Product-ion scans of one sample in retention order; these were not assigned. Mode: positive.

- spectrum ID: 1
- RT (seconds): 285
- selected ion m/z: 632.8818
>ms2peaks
86.0948;37
183.1462;46
211.1402;34
231.1662;70
376.2105;29
398.7386;38
404.7202;42
412.7359;30
447.2643;33
461.2610;100
461.7629;55
503.8052;29
517.8021;43
518.3046;28

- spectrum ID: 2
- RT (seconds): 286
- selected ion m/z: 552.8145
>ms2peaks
86.0948;22
136.0730;100
193.0937;100
194.0968;13
214.1499;14
215.1338;12
221.0874;36
258.1044;16
271.1733;13
288.1955;19
371.1871;17
401.2787;23
514.3634;21
529.3350;10

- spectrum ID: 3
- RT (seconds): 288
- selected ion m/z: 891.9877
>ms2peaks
136.0729;51
169.1306;17
181.0940;32
197.1249;18
275.0981;14
292.1244;81
342.2329;34
421.1650;60
422.1682;14
617.2824;13
681.4069;31
681.9088;24
730.3657;18
891.9875;100

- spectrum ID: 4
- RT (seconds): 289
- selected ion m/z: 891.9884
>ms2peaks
136.0731;63
169.1306;21
181.0940;39
197.1250;20
275.0984;17
292.1243;100
293.1272;16
342.2336;39
421.1654;68
422.1691;16
681.4082;34
681.9089;27
730.3660;19
891.9880;97

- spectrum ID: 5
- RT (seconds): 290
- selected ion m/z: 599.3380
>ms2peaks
120.0783;16
136.0730;21
169.1299;24
197.1250;40
217.1294;26
230.1097;48
245.1243;18
279.1659;24
296.1918;37
298.1720;12
331.1561;21
376.2174;35
473.2685;100
474.2719;30

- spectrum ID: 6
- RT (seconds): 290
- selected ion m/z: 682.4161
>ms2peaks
86.0949;48
183.1458;52
185.1617;100
211.1408;39
213.1549;42
231.1658;76
404.7202;38
441.2994;26
461.2622;30
462.2703;24
510.7953;52
511.2948;36
567.3368;33
567.8348;21

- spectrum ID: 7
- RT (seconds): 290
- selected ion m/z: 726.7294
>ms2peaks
169.1304;33
197.1249;60
199.1037;38
227.0982;73
230.1099;73
244.1614;100
245.1227;33
296.1923;53
331.1544;39
340.1794;41
342.1761;41
435.7347;26
583.3151;43
626.3430;39

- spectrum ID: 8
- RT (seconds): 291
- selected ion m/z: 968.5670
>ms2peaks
296.1925;4
298.1720;9
369.2441;3
376.2176;4
397.2387;25
398.2411;5
468.3113;5
473.2690;100
474.2722;28
475.2753;4
496.3059;30
497.3090;9
572.3358;6
968.5677;35

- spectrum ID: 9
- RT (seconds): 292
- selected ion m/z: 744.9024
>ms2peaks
70.0641;15
169.1302;100
183.1477;19
197.1261;30
199.1044;18
209.0864;16
227.0987;15
229.1511;66
280.1605;17
338.1282;43
342.2343;22
393.2420;14
409.2033;27
437.1953;48

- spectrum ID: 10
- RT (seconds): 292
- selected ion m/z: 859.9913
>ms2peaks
169.1311;60
197.1252;46
230.1096;70
231.1662;35
240.0941;29
258.1043;76
310.2075;28
437.1976;38
441.3015;43
730.9409;54
731.4415;49
850.4839;45
850.9854;43
859.9926;100

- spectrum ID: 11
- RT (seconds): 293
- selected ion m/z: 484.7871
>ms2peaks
70.0642;21
120.0789;18
169.1309;22
171.1096;22
197.1252;37
199.1034;42
279.1669;16
280.1625;19
296.1919;38
298.1718;87
369.2460;21
395.2607;17
397.2379;100
398.2433;25

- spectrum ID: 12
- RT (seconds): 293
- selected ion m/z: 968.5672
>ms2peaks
298.1717;10
369.2435;4
376.2177;4
397.2381;24
398.2415;6
468.3099;4
473.2688;100
474.2718;29
475.2742;5
478.2952;3
496.3053;32
497.3094;8
572.3355;6
968.5652;30

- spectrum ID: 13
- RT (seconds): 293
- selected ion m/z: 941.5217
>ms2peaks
136.0731;28
181.0941;18
292.1247;55
421.1655;45
422.1683;11
441.3008;21
617.2832;12
730.3665;16
730.9411;18
731.4432;15
825.9412;11
826.4420;12
882.9828;11
941.5225;100

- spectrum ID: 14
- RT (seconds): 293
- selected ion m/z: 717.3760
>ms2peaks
169.1304;29
245.1094;100
246.1130;12
310.1357;25
342.1761;28
381.2065;38
409.2017;76
410.2055;14
455.2583;25
480.2741;14
508.2681;44
509.2710;12
583.3121;51
584.3166;17

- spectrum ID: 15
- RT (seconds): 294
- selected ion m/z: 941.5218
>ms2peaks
136.0731;34
181.0939;20
292.1245;59
421.1656;49
441.3003;21
617.2831;11
730.3658;16
730.9415;20
731.4422;17
825.9401;13
826.4423;12
882.4814;11
882.9829;12
941.5220;100

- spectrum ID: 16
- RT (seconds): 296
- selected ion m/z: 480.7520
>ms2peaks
86.0949;9
119.0467;12
136.0733;100
137.0768;10
147.0417;11
155.0795;7
167.0798;8
169.1308;14
181.0942;27
227.0983;10
275.0984;10
292.1231;18
421.1688;11
457.7307;15

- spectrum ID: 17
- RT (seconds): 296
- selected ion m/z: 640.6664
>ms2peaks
86.0943;12
136.0733;100
137.0764;15
147.0401;14
169.1290;15
181.0939;35
183.1438;11
211.1412;10
245.1828;12
292.1266;21
405.2184;7
461.2622;17
461.7634;7
517.8071;8

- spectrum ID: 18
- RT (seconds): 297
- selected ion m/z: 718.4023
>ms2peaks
197.1256;15
199.1036;25
227.0986;48
243.1303;20
298.1710;29
342.1757;17
358.1934;100
359.1975;20
397.2379;39
398.2422;12
455.2587;26
496.3026;36
583.3124;39
584.3151;13

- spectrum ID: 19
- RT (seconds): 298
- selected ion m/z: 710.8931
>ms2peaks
166.0834;16
199.1048;31
227.0992;100
228.1019;12
265.1509;27
298.1719;12
326.1661;41
392.2429;21
491.2432;50
492.2460;13
578.8212;13
615.3900;22
686.4249;62
687.4279;27

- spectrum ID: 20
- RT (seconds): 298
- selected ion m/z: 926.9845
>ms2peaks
227.0990;55
230.1105;39
244.1256;32
245.1106;87
296.1933;34
331.1550;34
340.1817;44
341.1767;100
546.2515;45
583.3146;64
626.3394;33
707.3983;40
725.4084;92
726.4102;43

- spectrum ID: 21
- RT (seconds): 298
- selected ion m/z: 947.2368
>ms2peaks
227.1003;15
278.1447;10
296.1557;10
323.1670;18
331.1564;25
341.1770;11
377.2102;11
395.2218;18
428.2075;100
429.2104;26
491.2431;14
526.2612;23
673.3284;19
930.5425;15

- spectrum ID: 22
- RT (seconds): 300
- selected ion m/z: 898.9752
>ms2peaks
227.0992;78
230.1099;49
296.1928;48
331.1566;44
340.1821;45
395.2601;31
455.2587;29
489.2314;85
583.3158;93
584.3177;31
626.3413;45
707.3982;41
725.4089;100
726.4123;38

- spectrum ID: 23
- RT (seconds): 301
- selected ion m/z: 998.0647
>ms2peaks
136.0742;29
211.1403;25
230.1126;24
249.1572;43
258.1042;51
277.1505;37
292.1256;24
405.2072;79
428.2078;70
441.3000;32
527.2723;21
534.2485;75
843.4478;22
998.0634;100

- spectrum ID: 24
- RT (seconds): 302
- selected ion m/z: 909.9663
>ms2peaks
197.1264;38
227.1005;53
230.1111;100
296.1920;71
331.1571;60
340.1809;27
395.2619;32
397.2383;27
489.2306;81
583.3152;62
626.3430;36
707.3974;33
725.4104;62
726.4128;31

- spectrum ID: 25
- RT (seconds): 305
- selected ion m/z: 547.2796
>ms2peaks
70.0645;82
84.0436;41
86.0943;68
132.0991;41
169.1314;93
195.0727;57
213.0840;49
424.2026;100
430.2051;44
467.2584;61
478.2206;60
499.2396;98
515.7670;50
537.2628;43

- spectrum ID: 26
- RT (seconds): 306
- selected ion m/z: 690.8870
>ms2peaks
86.0941;9
136.0727;100
137.0759;9
193.0947;5
221.0884;7
249.1556;51
250.1586;11
277.1497;27
288.1991;10
334.1703;27
335.1738;6
371.1882;6
469.2397;8
642.4185;10

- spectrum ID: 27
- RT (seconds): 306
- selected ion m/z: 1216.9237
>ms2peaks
441.3004;68
730.9412;91
731.4440;81
919.8320;59
957.5261;77
957.8599;70
995.2208;66
995.5568;54
1135.2740;100
1135.6093;94
1135.9426;70
1151.6733;94
1152.6771;60
1216.9215;51

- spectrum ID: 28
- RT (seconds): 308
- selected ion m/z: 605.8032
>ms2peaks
86.0949;44
120.0781;37
136.0730;82
165.0513;61
171.0731;70
182.0782;75
183.1458;57
211.1400;37
219.0762;76
247.0708;26
295.1603;38
339.1979;100
410.2338;66
557.2967;31

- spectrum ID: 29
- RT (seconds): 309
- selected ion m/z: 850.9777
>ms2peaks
169.1308;58
183.1462;27
197.1254;17
211.1405;30
231.1662;54
324.2239;23
338.1290;53
409.2016;52
410.2052;14
437.1965;100
438.1994;25
441.3008;41
550.2791;39
607.2999;16

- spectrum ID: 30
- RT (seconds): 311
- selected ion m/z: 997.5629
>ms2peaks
86.0953;48
136.0736;100
169.1308;64
197.1266;43
231.1667;81
258.1051;47
292.1254;52
730.9412;49
908.5070;56
908.8426;46
957.5300;60
957.8632;46
995.2216;68
995.5559;49

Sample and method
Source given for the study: food metagenome
Mass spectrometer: maXis
Preparation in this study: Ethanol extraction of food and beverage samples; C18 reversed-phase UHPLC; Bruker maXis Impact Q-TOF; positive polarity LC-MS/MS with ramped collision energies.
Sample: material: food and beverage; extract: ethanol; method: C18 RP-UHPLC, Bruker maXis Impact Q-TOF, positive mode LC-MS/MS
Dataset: Global Foodomics dataset 3500
Accession: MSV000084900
